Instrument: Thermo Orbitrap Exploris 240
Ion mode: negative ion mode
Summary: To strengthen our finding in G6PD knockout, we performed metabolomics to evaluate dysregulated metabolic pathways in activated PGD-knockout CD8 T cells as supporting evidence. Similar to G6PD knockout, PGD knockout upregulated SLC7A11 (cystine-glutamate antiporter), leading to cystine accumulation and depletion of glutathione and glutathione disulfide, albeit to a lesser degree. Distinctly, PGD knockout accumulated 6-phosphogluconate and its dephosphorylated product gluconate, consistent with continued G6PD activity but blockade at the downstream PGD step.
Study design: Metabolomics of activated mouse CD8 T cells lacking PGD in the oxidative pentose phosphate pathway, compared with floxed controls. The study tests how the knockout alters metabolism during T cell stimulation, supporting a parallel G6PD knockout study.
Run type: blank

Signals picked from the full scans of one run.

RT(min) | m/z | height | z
9.39 | 161.108 | 2.7e3 | -
9.43 | 141.014 | 1.3e4 | -
9.43 | 372.877 | 2.9e3 | -
9.43 | 315.145 | 2.7e3 | -
9.46 | 286.891 | 4.9e3 | -
9.46 | 148.950 | 3.7e3 | -
9.46 | 262.930 | 3.1e3 | -
9.46 | 181.928 | 3.0e3 | -
9.46 | 167.852 | 2.7e3 | -
9.46 | 203.082 | 2.6e3 | -
9.49 | 249.956 | 3.7e3 | -
9.49 | 329.883 | 3.2e3 | -
9.49 | 189.140 | 3.1e3 | -
9.49 | 352.861 | 2.8e3 | -
9.52 | 298.930 | 2.9e3 | -
9.56 | 222.937 | 4.2e3 | -
9.56 | 258.987 | 3.7e3 | -
9.56 | 194.989 | 2.4e3 | -
9.59 | 138.965 | 4.0e3 | -
9.59 | 191.108 | 3.3e3 | -
9.59 | 238.976 | 3.0e3 | -
9.62 | 146.966 | 3.2e4 | -
9.62 | 202.029 | 8.4e3 | -
9.62 | 265.930 | 3.0e3 | -
9.65 | 198.966 | 7.9e3 | -
9.65 | 119.947 | 3.7e3 | -
9.65 | 286.874 | 3.4e3 | -
9.65 | 216.997 | 3.2e3 | -
9.68 | 203.853 | 3.8e3 | -
9.68 | 158.939 | 3.6e3 | -
9.68 | 98.025 | 2.9e3 | -
9.68 | 344.875 | 2.9e3 | -
9.72 | 217.010 | 5.0e3 | -
9.72 | 226.954 | 2.7e3 | -
9.75 | 116.973 | 3.4e4 | -
9.75 | 276.937 | 1.3e4 | -
9.75 | 135.929 | 7.8e3 | -
9.75 | 159.869 | 6.4e3 | -
9.75 | 273.886 | 4.9e3 | -
9.75 | 215.916 | 4.5e3 | -
9.75 | 114.921 | 2.9e3 | -
9.75 | 91.031 | 2.2e3 | -
9.78 | 155.874 | 4.1e4 | -
9.78 | 271.888 | 1.9e4 | -
9.78 | 118.970 | 7.5e3 | -
9.78 | 278.934 | 7.1e3 | -
9.78 | 224.804 | 6.4e3 | -
9.78 | 159.887 | 6.1e3 | -
9.78 | 198.959 | 5.0e3 | -
9.78 | 237.993 | 3.5e3 | -
9.78 | 263.932 | 2.6e3 | -
9.78 | 196.980 | 2.5e3 | -
9.81 | 143.992 | 4.3e4 | -
9.81 | 241.969 | 2.8e4 | 1
9.81 | 181.917 | 1.5e4 | -
9.81 | 322.973 | 7.4e3 | -
9.81 | 182.964 | 4.5e3 | -
9.81 | 220.960 | 3.1e3 | -
9.81 | 210.921 | 3.0e3 | -
9.81 | 412.954 | 2.8e3 | -
9.81 | 161.012 | 2.4e3 | -
9.81 | 240.978 | 2.4e3 | -
9.84 | 239.970 | 7.1e4 | -
9.84 | 324.970 | 4.9e3 | -
9.84 | 216.996 | 3.9e3 | -
9.84 | 213.016 | 3.0e3 | -
9.84 | 315.949 | 2.9e3 | -
9.84 | 116.043 | 2.8e3 | -
9.88 | 280.899 | 4.0e3 | -
9.88 | 318.975 | 3.8e3 | -
9.88 | 326.969 | 3.8e3 | -
9.88 | 282.959 | 2.9e3 | -
9.88 | 200.956 | 2.9e3 | -
9.88 | 238.976 | 2.8e3 | -
9.88 | 173.045 | 2.3e3 | -
9.91 | 274.969 | 4.7e3 | -
9.91 | 340.939 | 4.3e3 | -
9.91 | 356.970 | 4.0e3 | -
9.91 | 381.008 | 2.6e3 | -
9.91 | 138.942 | 2.6e3 | -
9.91 | 298.914 | 2.6e3 | -
9.91 | 476.854 | 2.4e3 | -
9.94 | 245.845 | 7.1e4 | -
9.94 | 249.841 | 2.8e4 | -
9.94 | 87.020 | 7.0e3 | -
9.94 | 345.014 | 4.7e3 | -
9.94 | 305.024 | 3.8e3 | -
9.94 | 181.928 | 2.5e3 | -
9.97 | 247.843 | 8.5e4 | -
9.97 | 272.935 | 9.1e3 | -
9.97 | 316.979 | 9.1e3 | -
9.97 | 398.981 | 5.3e3 | -
9.97 | 201.855 | 4.2e3 | -
9.97 | 133.051 | 4.0e3 | -
9.97 | 272.883 | 3.8e3 | -
9.97 | 251.839 | 3.7e3 | -
9.97 | 280.963 | 3.5e3 | -
9.97 | 244.985 | 3.4e3 | -
9.97 | 224.068 | 3.1e3 | -
9.97 | 450.980 | 2.9e3 | -
10.00 | 276.943 | 4.5e3 | -
10.00 | 207.830 | 3.3e3 | -
10.00 | 192.911 | 3.1e3 | -
10.00 | 99.008 | 2.5e3 | -
10.04 | 364.900 | 3.7e3 | -
10.04 | 155.071 | 2.4e3 | -
10.04 | 229.935 | 2.4e3 | -
10.07 | 105.019 | 4.5e3 | -
10.07 | 158.970 | 2.9e3 | -
10.07 | 304.994 | 2.7e3 | -
10.07 | 164.072 | 2.2e3 | -
10.10 | 247.985 | 3.2e3 | -
10.10 | 286.891 | 2.9e3 | -
10.10 | 157.994 | 2.7e3 | -
10.17 | 201.031 | 3.5e3 | -
10.17 | 242.176 | 2.7e3 | -
10.17 | 482.871 | 2.6e3 | -
10.20 | 323.022 | 7.8e3 | -
10.20 | 386.920 | 5.1e3 | -
10.20 | 216.996 | 4.4e3 | -
10.20 | 158.939 | 3.1e3 | -
10.20 | 268.852 | 2.6e3 | -
10.20 | 243.160 | 2.4e3 | -
10.23 | 232.764 | 2.4e4 | -
10.23 | 269.890 | 2.2e4 | -
10.23 | 236.759 | 5.4e3 | -
10.23 | 238.990 | 4.1e3 | -
10.23 | 410.824 | 3.8e3 | -
10.23 | 191.108 | 2.9e3 | -
10.23 | 194.989 | 2.4e3 | -
10.23 | 262.929 | 2.3e3 | -
10.26 | 346.981 | 4.1e3 | -
10.26 | 258.987 | 3.9e3 | -
10.26 | 189.140 | 2.9e3 | -
10.29 | 115.004 | 3.9e4 | -
10.29 | 141.021 | 1.8e4 | -
10.29 | 262.908 | 1.3e4 | -
10.29 | 238.969 | 1.2e4 | -
10.29 | 346.927 | 9.6e3 | -
10.29 | 112.923 | 8.6e3 | -
10.29 | 138.860 | 8.0e3 | -
10.29 | 217.010 | 6.2e3 | -
10.29 | 237.993 | 4.0e3 | -
10.29 | 296.897 | 3.1e3 | -
10.29 | 214.940 | 2.8e3 | -
10.29 | 189.008 | 2.7e3 | -
10.29 | 450.818 | 2.2e3 | -
10.29 | 178.963 | 2.2e3 | -
10.33 | 240.966 | 3.0e4 | -
10.33 | 234.762 | 1.6e4 | -
10.33 | 180.924 | 1.3e4 | -
10.33 | 235.974 | 1.3e4 | 1
10.33 | 322.968 | 1.2e4 | -
10.33 | 215.129 | 7.9e3 | -
10.33 | 338.998 | 6.7e3 | -
10.33 | 214.985 | 4.3e3 | -
10.33 | 114.921 | 3.7e3 | -
10.33 | 318.996 | 3.3e3 | -
10.33 | 213.015 | 3.0e3 | -
10.33 | 238.889 | 3.0e3 | -
10.33 | 404.969 | 2.9e3 | -
10.33 | 256.938 | 2.8e3 | -
10.33 | 352.861 | 2.2e3 | -
10.36 | 136.863 | 8.9e4 | -
10.36 | 156.991 | 7.5e4 | -
10.36 | 314.946 | 5.2e4 | -
10.36 | 156.912 | 3.7e4 | -
10.36 | 223.020 | 3.1e4 | -
10.36 | 283.029 | 2.8e4 | 1
10.36 | 256.996 | 2.4e4 | -
10.36 | 230.766 | 1.6e4 | -
10.36 | 328.880 | 1.4e4 | -
10.36 | 176.817 | 1.2e4 | -
10.36 | 201.022 | 1.1e4 | -
10.36 | 299.007 | 1.0e4 | -
10.36 | 231.979 | 7.7e3 | -
10.36 | 182.921 | 5.5e3 | -
10.36 | 352.893 | 4.9e3 | -
10.36 | 160.908 | 4.9e3 | -
10.36 | 280.932 | 4.2e3 | -
10.36 | 88.004 | 3.8e3 | -
10.36 | 308.889 | 3.7e3 | -
10.36 | 158.989 | 3.7e3 | -
10.36 | 261.029 | 3.4e3 | -
10.36 | 381.008 | 3.3e3 | -
10.36 | 500.814 | 2.9e3 | -
10.39 | 203.023 | 7.1e4 | 1
10.39 | 179.919 | 4.0e4 | -
10.39 | 236.992 | 2.9e4 | -
10.39 | 157.872 | 2.3e4 | -
10.39 | 178.815 | 1.7e4 | -
10.39 | 132.030 | 1.6e4 | -
10.39 | 181.014 | 1.0e4 | -
10.39 | 220.996 | 9.4e3 | -
10.39 | 288.887 | 9.1e3 | -
10.39 | 394.850 | 8.9e3 | -
10.39 | 313.947 | 7.2e3 | -
10.39 | 365.031 | 6.4e3 | -
10.39 | 141.023 | 6.1e3 | -
10.39 | 362.958 | 5.8e3 | -
10.39 | 180.813 | 5.4e3 | -
10.39 | 312.945 | 4.4e3 | -
10.39 | 311.947 | 4.3e3 | -
10.39 | 226.802 | 4.1e3 | -
10.39 | 252.970 | 4.0e3 | -
10.39 | 338.906 | 4.0e3 | -
10.39 | 201.032 | 3.7e3 | -
10.39 | 137.927 | 3.6e3 | -
10.39 | 428.931 | 3.5e3 | -
10.39 | 344.875 | 3.2e3 | -
10.39 | 364.872 | 3.2e3 | -
10.39 | 191.092 | 2.9e3 | -
10.42 | 280.957 | 2.3e4 | -
10.42 | 264.926 | 1.7e4 | -
10.42 | 158.910 | 1.6e4 | -
10.42 | 241.018 | 1.4e4 | -
10.42 | 304.919 | 1.2e4 | -
10.42 | 178.944 | 9.1e3 | -
10.42 | 312.902 | 7.4e3 | -
10.42 | 199.007 | 7.0e3 | -
10.42 | 304.972 | 5.2e3 | -
10.42 | 344.852 | 4.8e3 | -
10.42 | 180.942 | 3.9e3 | -
10.42 | 386.863 | 3.4e3 | -
10.42 | 296.931 | 3.4e3 | -
10.42 | 452.893 | 3.2e3 | -
10.46 | 129.020 | 4.8e4 | -
10.46 | 275.150 | 1.2e4 | -
10.46 | 222.969 | 1.2e4 | -
10.46 | 264.979 | 1.1e4 | -
10.46 | 306.990 | 9.1e3 | -
10.46 | 291.896 | 5.4e3 | -
10.46 | 434.843 | 4.4e3 | -
10.46 | 410.987 | 4.2e3 | -
10.46 | 195.030 | 3.1e3 | -
10.49 | 220.945 | 3.3e4 | -
10.49 | 159.015 | 2.7e4 | 1
10.49 | 132.982 | 1.9e4 | -
10.49 | 423.223 | 8.2e3 | -
10.49 | 370.889 | 6.9e3 | -
10.49 | 288.941 | 6.0e3 | -
10.49 | 259.155 | 5.0e3 | -
10.49 | 388.992 | 3.9e3 | -
10.49 | 391.196 | 3.6e3 | -
10.49 | 410.881 | 3.5e3 | -
10.49 | 240.100 | 3.2e3 | -
10.49 | 375.201 | 2.6e3 | -
10.52 | 286.917 | 3.0e4 | -
10.52 | 116.035 | 2.3e4 | -
10.52 | 90.971 | 2.1e4 | -
10.52 | 379.196 | 1.2e4 | -
10.52 | 192.965 | 1.0e4 | -
10.52 | 117.004 | 7.8e3 | -
10.52 | 368.918 | 7.7e3 | -
10.52 | 230.925 | 7.4e3 | -
10.52 | 196.984 | 5.7e3 | -
10.52 | 114.980 | 5.4e3 | -
10.52 | 302.891 | 4.3e3 | -
10.52 | 344.957 | 3.9e3 | -
10.52 | 194.961 | 3.8e3 | -
10.52 | 158.970 | 3.8e3 | -
10.52 | 370.942 | 3.8e3 | -
10.52 | 98.025 | 3.8e3 | -
10.52 | 450.922 | 3.6e3 | -
10.52 | 482.871 | 3.6e3 | -
10.52 | 246.904 | 3.4e3 | -
10.52 | 474.884 | 3.4e3 | -
10.52 | 191.056 | 3.2e3 | -
10.52 | 372.877 | 3.0e3 | -
10.52 | 506.833 | 2.7e3 | -
10.55 | 100.986 | 8.6e4 | -
10.55 | 365.181 | 3.9e4 | -
10.55 | 166.957 | 2.7e4 | -
10.55 | 201.113 | 2.2e4 | -
10.55 | 349.185 | 1.4e4 | -
10.55 | 303.145 | 9.3e3 | -
10.55 | 335.172 | 8.4e3 | -
10.55 | 319.140 | 8.0e3 | -
10.55 | 347.170 | 7.3e3 | -
10.55 | 231.124 | 6.7e3 | -
10.55 | 105.019 | 6.2e3 | -
10.55 | 257.103 | 5.5e3 | -
10.55 | 315.145 | 4.6e3 | -
10.55 | 432.873 | 4.5e3 | -
10.55 | 257.140 | 4.4e3 | -
10.55 | 363.165 | 4.1e3 | -
10.55 | 229.072 | 4.1e3 | -
10.55 | 331.177 | 3.8e3 | -
10.55 | 103.999 | 3.6e3 | -
10.55 | 241.108 | 3.5e3 | -
10.55 | 377.181 | 3.2e3 | -
10.55 | 474.941 | 3.1e3 | -
10.58 | 263.114 | 9.7e4 | 1
10.58 | 187.098 | 9.2e4 | -
10.58 | 291.145 | 7.5e4 | 1
10.58 | 306.041 | 7.3e4 | -
10.58 | 171.066 | 7.0e4 | -
10.58 | 321.156 | 6.0e4 | -
10.58 | 289.130 | 2.8e4 | -
10.58 | 247.119 | 2.6e4 | -
10.58 | 277.130 | 2.6e4 | -
10.58 | 215.093 | 1.9e4 | -
10.58 | 245.103 | 1.8e4 | -
10.58 | 231.088 | 1.5e4 | -
10.58 | 127.076 | 1.4e4 | -
10.58 | 275.114 | 1.3e4 | -
10.58 | 217.108 | 1.2e4 | -
10.58 | 139.038 | 1.2e4 | -
10.58 | 229.108 | 9.2e3 | -
10.58 | 135.030 | 8.7e3 | -
10.58 | 72.993 | 8.2e3 | -
10.58 | 261.098 | 8.0e3 | -
10.58 | 261.134 | 7.4e3 | -
10.58 | 215.056 | 6.3e3 | -
10.58 | 245.139 | 5.9e3 | -
10.58 | 271.119 | 5.5e3 | -
10.58 | 305.124 | 5.2e3 | -
10.58 | 287.114 | 5.0e3 | -
10.58 | 217.072 | 5.0e3 | -
10.58 | 243.088 | 5.0e3 | -
10.58 | 182.931 | 4.2e3 | -
10.58 | 199.061 | 3.8e3 | -
10.58 | 301.166 | 3.6e3 | -
10.58 | 366.843 | 3.4e3 | -
10.62 | 265.148 | 3.3e3 | -
10.62 | 112.040 | 3.3e3 | -
10.62 | 100.010 | 2.9e3 | -
10.62 | 86.025 | 2.8e3 | -
10.65 | 227.690 | 6.8e4 | -
10.65 | 227.693 | 2.3e4 | -
10.65 | 242.221 | 4.4e3 | -
10.65 | 422.842 | 3.6e3 | -
10.65 | 118.970 | 3.5e3 | -
10.68 | 176.817 | 4.8e3 | -
10.68 | 190.943 | 2.9e3 | -
10.68 | 412.873 | 2.7e3 | -
10.71 | 134.865 | 8.0e4 | -
10.71 | 155.874 | 1.5e4 | -
10.71 | 267.072 | 5.6e3 | -
10.71 | 322.950 | 4.9e3 | -
10.71 | 224.804 | 3.7e3 | -
10.71 | 426.859 | 3.6e3 | -
10.71 | 384.923 | 3.0e3 | -
10.71 | 341.922 | 3.0e3 | -
10.71 | 205.054 | 2.7e3 | -
10.75 | 114.936 | 3.9e4 | -
10.75 | 316.879 | 4.0e3 | -
10.75 | 155.071 | 2.6e3 | -
10.78 | 233.103 | 3.2e4 | 1
10.78 | 304.994 | 4.6e3 | -
10.78 | 96.985 | 3.5e3 | -
10.78 | 229.935 | 3.4e3 | -
10.78 | 180.813 | 2.7e3 | -
10.81 | 362.905 | 6.3e3 | -
10.81 | 358.879 | 4.3e3 | -
10.81 | 178.934 | 3.4e3 | -
10.81 | 197.998 | 3.4e3 | -
10.81 | 366.875 | 3.1e3 | -
10.81 | 418.901 | 3.0e3 | -
10.81 | 225.150 | 3.0e3 | -
10.81 | 243.160 | 2.4e3 | -
10.84 | 300.968 | 5.4e3 | -
10.84 | 222.927 | 5.0e3 | -
10.84 | 266.074 | 3.8e3 | -
10.84 | 162.999 | 3.6e3 | -
10.84 | 262.983 | 3.2e3 | -
10.84 | 89.026 | 3.0e3 | -
10.87 | 164.978 | 5.3e4 | -
10.87 | 122.968 | 4.2e4 | -
10.87 | 301.052 | 1.6e4 | -
10.87 | 298.914 | 9.7e3 | -
10.87 | 234.933 | 9.2e3 | -
10.87 | 300.980 | 7.6e3 | -
10.87 | 180.992 | 6.6e3 | -
10.87 | 220.936 | 5.0e3 | -
10.87 | 121.014 | 4.3e3 | -
10.87 | 156.955 | 4.0e3 | -
10.87 | 214.189 | 3.7e3 | -
10.87 | 402.898 | 3.7e3 | -
10.87 | 106.041 | 2.8e3 | -
10.87 | 142.051 | 2.8e3 | -
10.91 | 114.936 | 4.0e4 | -
10.91 | 96.977 | 1.8e4 | -
10.91 | 203.834 | 1.2e4 | -
10.91 | 420.854 | 7.0e3 | -
10.91 | 167.033 | 6.2e3 | -
10.91 | 202.999 | 6.2e3 | -
10.91 | 138.942 | 6.0e3 | -
10.91 | 246.963 | 5.3e3 | -
10.91 | 275.936 | 4.7e3 | -
10.91 | 241.001 | 4.1e3 | -
10.91 | 197.097 | 3.5e3 | -
10.91 | 217.012 | 3.1e3 | -
10.91 | 105.936 | 2.9e3 | -
10.91 | 159.869 | 2.8e3 | -
10.94 | 303.049 | 6.0e3 | -
10.94 | 246.898 | 3.9e3 | -
10.94 | 382.906 | 3.4e3 | -
10.94 | 214.940 | 3.0e3 | -
10.94 | 352.926 | 2.5e3 | -
